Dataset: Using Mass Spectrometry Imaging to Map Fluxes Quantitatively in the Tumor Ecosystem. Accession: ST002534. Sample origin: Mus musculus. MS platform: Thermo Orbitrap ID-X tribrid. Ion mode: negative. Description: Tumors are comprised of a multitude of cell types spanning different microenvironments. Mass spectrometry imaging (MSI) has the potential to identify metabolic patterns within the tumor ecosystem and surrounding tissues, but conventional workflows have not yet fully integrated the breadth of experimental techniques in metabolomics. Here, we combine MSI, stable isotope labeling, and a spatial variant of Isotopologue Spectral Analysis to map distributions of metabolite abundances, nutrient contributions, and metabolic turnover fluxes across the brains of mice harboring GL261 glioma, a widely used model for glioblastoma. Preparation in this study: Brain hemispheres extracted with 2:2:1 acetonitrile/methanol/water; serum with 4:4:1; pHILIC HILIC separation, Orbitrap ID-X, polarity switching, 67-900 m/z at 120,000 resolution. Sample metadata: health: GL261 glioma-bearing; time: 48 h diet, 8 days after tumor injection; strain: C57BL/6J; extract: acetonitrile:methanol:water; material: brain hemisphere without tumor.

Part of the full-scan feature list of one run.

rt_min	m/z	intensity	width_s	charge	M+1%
13.11	452.831	3.5e3	12	-	-
13.11	96.988	3.1e3	19	-	-
13.11	287.899	3.0e3	21	-	-
13.11	642.777	2.8e3	19	-	-
13.11	366.863	2.6e3	8	-	-
13.11	228.926	2.5e3	21	-	-
13.11	419.845	2.2e3	14	-	-
13.11	114.936	2.1e3	14	-	-
13.11	390.861	1.3e3	8	-	-
13.14	373.867	9.6e3	21	-	-
13.14	426.850	9.5e3	21	-	-
13.14	393.864	9.1e3	21	-	-
13.14	150.962	7.8e3	8	-	-
13.14	446.846	4.9e3	19	-	-
13.14	558.795	2.9e3	14	-	-
13.14	198.943	1.7e3	37	-	-
13.14	472.828	1.7e3	12	-	-
13.14	525.809	1.3e3	15	-	-
13.14	256.912	1.3e3	19	-	-
13.18	190.955	6.4e3	8	-	-
13.18	479.832	6.1e3	15	-	-
13.18	163.994	3.7e3	6	-	-
13.18	468.842	3.4e3	19	-	-
13.18	585.796	2.4e3	15	-	-
13.18	146.966	2.3e3	25	-	-
13.18	638.776	2.2e3	8	-	-
13.18	102.990	1.7e3	12	-	-
13.18	96.985	1.6e3	35	-	-
13.18	101.981	1.5e3	25	-	-
13.18	222.915	1.4e3	17	-	-
13.21	182.989	6.1e3	12	-	-
13.21	203.986	4.2e3	8	-	-
13.21	552.811	2.4e3	12	-	-
13.21	400.855	1.8e3	12	-	-
13.24	268.920	6.6e3	13	-	-
13.24	718.762	3.2e3	12	-	-
13.24	268.918	2.6e3	13	-	-
13.24	579.810	2.0e3	13	-	-
13.27	150.962	2.3e4	15	-	-
13.27	84.991	1.8e4	21	-	-
13.27	190.955	1.2e4	13	-	-
13.27	142.996	5.5e3	19	-	-
13.27	824.720	5.1e3	17	-	-
13.27	546.824	4.4e3	15	-	-
13.27	166.994	3.5e3	17	-	-
13.27	334.886	3.4e3	10	-	-
13.27	309.951	2.7e3	15	-	-
13.27	258.909	2.6e3	17	-	-
13.27	368.384	2.5e3	15	2	58
13.27	559.813	2.4e3	15	-	-
13.27	242.944	2.2e3	41	-	-
13.27	627.785	2.1e3	15	-	-
13.27	685.776	1.9e3	12	-	-
13.27	286.908	1.6e3	19	-	-
13.31	440.861	2.1e4	13	-	-
13.31	99.006	2.1e4	19	-	-
13.31	96.988	1.9e4	17	-	-
13.31	204.971	1.9e4	13	-	-
13.31	140.978	1.6e4	15	-	-
13.31	236.931	1.6e4	35	-	-
13.31	506.833	1.5e4	15	-	-
13.31	270.943	1.2e4	13	-	-
13.31	218.921	1.2e4	27	-	-
13.31	202.953	1.1e4	15	-	-
13.31	612.796	1.1e4	15	1	9
13.31	182.989	9.9e3	10	-	-
13.31	163.994	7.8e3	11	-	-
13.31	256.927	7.8e3	15	-	-
13.31	98.022	6.9e3	13	-	-
13.31	310.935	6.5e3	15	-	-
13.31	138.999	5.8e3	17	-	-
13.31	269.959	5.4e3	15	-	-
13.31	484.850	5.3e3	15	-	-
13.31	278.942	5.0e3	27	-	-
13.31	356.904	5.0e3	15	-	-
13.31	824.730	5.0e3	11	-	-
13.31	296.919	4.9e3	15	-	-
13.31	546.827	4.7e3	19	-	-
13.31	376.907	4.2e3	17	-	-
13.31	128.980	4.2e3	21	-	-
13.31	521.824	4.2e3	17	-	-
13.31	416.900	4.0e3	15	-	-
13.31	264.926	3.9e3	27	-	-
13.31	314.900	3.9e3	15	-	-
13.31	206.950	3.9e3	15	-	-
13.31	250.940	3.7e3	17	-	-
13.31	168.973	3.5e3	17	-	-
13.31	178.051	3.2e3	8	-	-
13.31	171.960	3.2e3	13	-	-
13.31	181.009	3.1e3	15	-	-
13.31	362.891	3.1e3	11	-	-
13.31	99.043	3.0e3	19	-	-
13.31	348.387	2.9e3	17	2	44
13.31	278.900	2.7e3	15	-	-
13.31	100.002	2.5e3	17	-	-
13.31	453.851	2.5e3	17	-	-
13.31	401.370	2.5e3	17	-	-
13.31	230.948	2.5e3	13	-	-
13.31	665.777	2.4e3	13	-	-
13.31	402.884	2.3e3	17	-	-
13.31	244.963	2.2e3	13	-	-
13.31	178.928	1.9e3	35	-	-
13.31	482.871	1.8e3	15	-	-
13.31	134.973	1.4e3	11	-	-
13.31	277.925	1.3e3	8	-	-
13.34	280.921	8.2e3	33	-	-
13.34	96.978	5.2e3	19	-	-
13.34	160.949	4.7e3	10	-	-
13.34	228.958	3.5e3	17	-	-
13.34	256.960	3.4e3	25	-	-
13.34	558.797	2.7e3	13	-	-
13.34	182.005	2.6e3	17	-	-
13.34	362.876	2.4e3	19	-	-
13.34	143.033	1.8e3	45	-	-
13.37	182.931	8.6e3	10	-	-
13.40	138.941	9.3e3	8	-	-
13.40	408.855	3.7e3	10	-	-
13.40	375.869	2.8e3	14	-	-
13.43	310.878	1.8e4	10	-	-
13.43	416.842	1.4e4	8	-	-
13.43	350.870	1.4e4	8	-	-
13.43	212.911	1.0e4	24	-	-
13.43	288.896	4.8e3	10	-	-
13.43	355.873	4.5e3	10	-	-
13.43	118.957	3.5e3	10	-	-
13.43	456.834	3.3e3	6	-	-
13.43	522.806	2.5e3	8	-	-
13.47	220.887	1.8e4	8	-	-
13.47	178.934	1.2e4	10	-	-
13.47	105.936	9.7e3	20	-	-
13.47	274.887	9.6e3	10	-	-
13.47	162.947	9.0e3	8	-	-
13.47	366.844	7.7e3	8	-	-
13.47	432.816	6.3e3	8	-	-
13.47	198.904	5.9e3	6	-	-
13.47	94.993	5.8e3	10	-	-
13.47	88.040	5.7e3	23	-	-
13.47	95.986	4.4e3	8	-	-
13.47	100.964	3.8e3	6	-	-
13.47	206.911	3.6e3	10	-	-
13.47	284.898	3.4e3	8	-	-
13.47	340.858	3.0e3	8	-	-
13.47	266.914	2.6e3	8	-	-
13.47	380.851	2.5e3	8	-	-
13.50	260.880	2.3e4	10	-	-
13.50	326.851	1.5e4	10	-	-
13.50	342.825	1.1e4	10	-	-
13.50	180.952	1.0e4	14	-	-
13.50	114.980	7.2e3	10	-	-
13.50	158.970	6.9e3	12	-	-
13.50	166.936	5.4e3	16	-	-
13.50	448.790	5.1e3	8	-	-
13.50	234.895	4.9e3	18	-	-
13.50	356.833	4.5e3	6	-	-
13.50	244.932	4.4e3	14	-	-
13.50	304.870	4.3e3	8	-	-
13.50	464.764	2.9e3	8	-	-
13.50	200.942	2.6e3	10	-	-
13.50	252.905	2.5e3	8	-	-
13.50	262.878	2.5e3	10	-	-
13.50	140.940	2.2e3	12	-	-
13.50	328.849	1.7e3	10	-	-
13.50	91.024	1.6e3	20	-	-
13.53	144.954	1.1e4	8	-	-
13.53	194.908	7.4e3	8	-	-
13.53	154.915	5.5e3	6	-	-
13.53	344.824	1.8e3	10	-	-
13.57	94.993	7.3e3	6	-	-
13.57	93.019	5.7e3	14	-	-
13.57	278.852	4.6e3	14	-	-
13.57	282.888	4.6e3	12	-	-
13.57	96.978	4.2e3	8	-	-
13.57	121.041	3.6e3	24	-	-
13.57	398.792	3.4e3	8	-	-
13.57	480.738	2.9e3	10	-	-
13.57	334.851	1.7e3	16	-	-
13.60	276.854	2.1e4	14	-	-
13.60	358.799	1.1e4	16	-	-
13.60	320.843	5.7e3	16	-	-
13.60	182.910	4.7e3	14	-	-
13.60	360.797	3.7e3	14	-	-
13.60	420.800	3.4e3	16	-	-
13.60	458.755	2.4e3	16	-	-
13.60	74.991	2.3e3	123	-	-
13.60	116.963	2.3e3	18	-	-
13.60	308.833	1.8e3	16	-	-
13.60	494.746	1.5e3	8	-	-
13.60	322.842	1.4e3	8	-	-
13.60	596.668	1.4e3	8	-	-
13.60	482.736	1.4e3	10	-	-
13.60	460.755	1.3e3	8	-	-
13.63	292.828	2.6e4	14	-	-
13.63	260.906	2.4e4	14	-	-
13.63	154.915	2.3e4	12	-	-
13.63	114.980	1.9e4	16	-	-
13.63	158.970	1.8e4	14	-	-
13.63	100.965	1.6e4	18	-	-
13.63	123.902	1.1e4	40	-	-
13.63	196.926	9.0e3	14	-	-
13.63	214.911	7.4e3	24	-	-
13.63	210.882	6.9e3	14	-	-
13.63	294.826	6.8e3	14	-	-
13.63	117.963	5.3e3	16	-	-
13.63	338.815	3.7e3	16	-	-
13.63	116.963	3.7e3	20	-	-
13.63	474.730	3.6e3	10	-	-
13.63	139.975	3.4e3	20	-	-
13.63	414.766	3.1e3	12	-	-
13.63	376.771	3.0e3	12	-	-
13.63	496.712	2.9e3	12	-	-
13.63	488.737	2.0e3	16	-	-
13.63	116.964	2.0e3	40	-	-
13.63	252.867	1.7e3	14	-	-
13.63	212.880	1.6e3	12	-	-
13.63	117.955	1.4e3	18	-	-
13.63	115.976	1.3e3	12	-	-
13.66	336.817	1.2e4	14	-	-
13.66	250.869	1.1e4	20	-	-
13.66	374.773	8.9e3	12	-	-
13.66	92.022	8.0e3	37	-	-
13.66	306.835	7.6e3	20	-	-
13.66	312.869	7.3e3	20	-	-
13.66	436.774	7.2e3	12	-	-
13.66	236.858	7.1e3	12	-	-
13.66	116.962	6.5e3	18	-	-
13.66	272.892	5.0e3	26	-	-
13.66	298.862	4.7e3	16	-	-
13.66	98.025	4.6e3	36	-	-
13.66	350.824	3.8e3	18	-	-
13.66	262.904	3.6e3	14	-	-
13.66	156.914	3.0e3	14	-	-
13.66	258.927	2.6e3	14	-	-
13.66	310.890	2.2e3	20	-	-
13.66	450.781	2.0e3	18	-	-
13.66	242.895	2.0e3	12	-	-
13.66	430.740	1.8e3	14	-	-
13.66	536.730	1.8e3	12	-	-
13.66	512.686	1.8e3	10	-	-
13.66	320.823	1.7e3	12	-	-
13.66	428.773	1.6e3	18	-	-
13.66	102.963	1.4e3	12	-	-
13.66	252.893	1.4e3	20	-	-
13.66	398.817	1.4e3	14	-	-
13.66	160.957	1.3e3	12	-	-
13.70	87.009	5.2e3	37	-	-
13.70	160.953	4.5e3	20	-	-
13.70	388.780	3.6e3	16	-	-
13.70	91.024	2.8e3	22	-	-
13.70	296.874	2.1e3	20	-	-
13.70	97.984	2.1e3	16	-	-
13.70	97.041	2.0e3	24	-	-
13.70	172.917	1.7e3	24	-	-
13.70	412.825	1.5e3	20	-	-
13.70	214.917	1.4e3	22	-	-
13.70	360.862	1.3e3	16	-	-
13.70	588.693	1.3e3	14	-	-
13.76	133.014	3.2e3	26	-	-
13.76	161.945	2.0e3	18	-	-
13.76	213.916	1.3e3	26	-	-
13.80	88.040	7.0e3	34	-	-
13.80	83.025	5.8e3	30	-	-
13.80	87.009	5.8e3	14	-	-
13.80	173.496	5.3e3	18	-	-
13.80	134.047	5.0e3	36	-	-
13.80	80.965	3.1e3	30	-	-
13.80	156.950	3.0e3	22	-	-
13.80	156.951	2.5e3	30	-	-
13.80	502.744	2.3e3	16	-	-
13.80	94.983	1.8e3	8	-	-
13.80	143.108	1.6e3	61	-	-
13.80	472.763	1.4e3	6	-	-
13.83	290.861	6.6e3	28	-	-
13.83	464.789	3.8e3	12	-	-
13.83	372.807	2.9e3	24	-	-
13.83	116.035	2.3e3	92	-	-
13.83	156.952	1.6e3	32	-	-
13.83	412.800	1.5e3	8	-	-
13.86	112.986	1.2e4	30	-	-
13.86	90.971	6.7e3	12	-	-
13.86	176.961	6.6e3	22	-	-
13.86	448.815	5.3e3	10	-	-
13.86	426.832	5.3e3	12	-	-
13.86	486.770	2.0e3	10	-	-
13.86	272.880	1.6e3	22	-	-
13.86	356.833	1.6e3	10	-	-
13.86	470.797	1.6e3	10	-	-
13.86	127.051	1.4e3	84	-	-
13.90	388.877	9.4e3	12	-	-
13.90	191.019	9.0e3	8	-	-
13.90	95.980	7.7e3	32	-	-
13.90	274.887	5.2e3	12	-	-
13.90	296.895	3.1e3	16	-	-
13.90	412.834	2.0e3	12	-	-
13.90	87.045	1.9e3	45	-	-
13.90	624.779	1.8e3	8	-	-
13.90	602.795	1.7e3	12	-	-
13.90	101.061	1.5e3	36	-	-
13.90	294.861	1.3e3	16	-	-
13.93	94.993	1.9e4	18	-	-
13.93	126.905	1.1e4	107	-	-
13.93	410.859	7.8e3	16	-	-
13.93	83.025	6.2e3	22	-	-
13.93	432.840	4.8e3	12	-	-
13.93	93.019	4.7e3	20	-	-
13.93	586.822	3.5e3	16	-	-
13.93	564.840	3.3e3	12	-	-
13.93	148.040	3.0e3	14	-	-
13.93	608.805	2.9e3	10	-	-
13.93	256.947	1.5e3	52	-	-
13.93	340.859	1.4e3	14	-	-
13.93	244.906	1.2e3	18	-	-
13.97	196.935	4.4e3	12	-	-
13.97	130.087	3.4e3	34	-	-
13.97	111.009	1.6e3	16	-	-
13.97	434.816	1.6e3	24	-	-
13.97	115.076	1.4e3	20	-	-
14.00	194.906	1.5e4	22	-	-
14.00	90.971	7.5e3	40	-	-
14.00	173.495	5.2e3	14	-	-
14.00	138.935	3.7e3	36	-	-
14.00	117.929	3.5e3	10	-	-
14.00	172.958	3.3e3	26	-	-
14.00	99.926	2.3e3	46	-	-
14.00	245.879	1.9e3	18	-	-
14.03	98.025	5.0e3	16	-	-
14.03	124.040	3.1e3	140	-	-
14.03	105.044	1.9e3	129	-	-
14.03	96.960	1.7e3	16	-	-
14.03	317.860	1.6e3	16	-	-
14.06	94.993	2.4e4	8	-	-
14.06	87.009	5.5e3	14	-	-
14.06	99.020	5.2e3	38	-	-
14.06	96.970	3.1e3	46	-	-
14.06	94.992	3.0e3	28	-	-
14.06	86.025	1.6e3	16	-	-
14.06	452.815	1.6e3	22	-	-
14.06	143.035	1.2e3	58	-	-
14.10	191.020	1.5e4	40	1	9
14.10	133.014	7.2e3	34	-	-
14.10	105.936	6.9e3	22	-	-
14.10	121.041	3.4e3	26	-	-
14.10	75.009	3.3e3	38	-	-
14.10	116.035	2.2e3	44	-	-
14.10	94.998	1.6e3	189	-	-
14.13	88.040	6.9e3	8	-	-
14.13	93.019	5.5e3	14	-	-
14.13	166.957	3.5e3	93	-	-
14.13	148.040	3.5e3	8	-	-
14.13	82.030	2.3e3	42	-	-
14.16	118.009	2.7e3	38	-	-
14.16	80.965	2.4e3	10	-	-
14.16	172.970	2.2e3	16	-	-
14.20	158.950	4.2e3	66	-	-
14.20	178.051	4.1e3	70	-	-
14.20	74.025	2.5e3	46	-	-
14.20	77.970	1.4e3	10	-	-
14.20	86.025	1.3e3	16	-	-
14.20	129.039	1.3e3	26	-	-
14.23	96.977	5.5e3	113	-	-
14.23	91.040	4.6e3	69	-	-
14.23	92.025	4.3e3	66	-	-
14.23	75.962	4.0e3	26	-	-
14.23	216.922	2.7e3	28	-	-
14.23	172.958	2.7e3	16	-	-
14.23	179.056	2.2e3	32	-	-
14.23	125.036	1.3e3	18	-	-
14.26	88.040	6.9e3	8	-	-
14.26	85.030	4.1e3	20	-	-
14.26	75.009	3.6e3	22	-	-
14.26	130.087	3.5e3	14	-	-
14.26	154.960	2.8e3	26	-	-
14.30	176.961	6.2e3	12	-	-
14.30	93.019	5.1e3	8	-	-
14.30	120.972	2.7e3	52	-	-
14.30	200.953	2.2e3	42	-	-
14.30	113.024	1.5e3	56	-	-
14.33	87.009	5.9e3	10	-	-
14.33	157.949	4.1e3	50	-	-
14.33	102.056	3.7e3	130	-	-
14.33	125.900	3.6e3	22	-	-
14.33	80.965	3.1e3	8	-	-
14.33	118.009	2.8e3	30	-	-
14.33	594.807	2.6e3	30	-	-
14.33	100.040	1.8e3	175	-	-
14.36	91.021	2.1e4	8	-	-
14.36	175.960	6.1e3	34	-	-
14.36	121.029	3.4e3	97	-	-
14.36	121.041	3.2e3	22	-	-
14.36	154.960	2.9e3	24	-	-
14.36	87.045	2.1e3	79	-	-
14.36	102.020	1.6e3	56	-	-
14.40	93.000	7.8e3	8	1	7
14.40	88.040	6.8e3	18	-	-
14.40	124.040	2.8e3	16	-	-
14.40	74.025	2.3e3	12	-	-
14.40	109.041	2.0e3	52	-	-
14.43	194.906	2.0e4	14	-	-
14.43	166.054	7.6e3	50	-	-
14.43	133.014	6.6e3	20	-	-
14.43	76.969	6.2e3	32	-	-
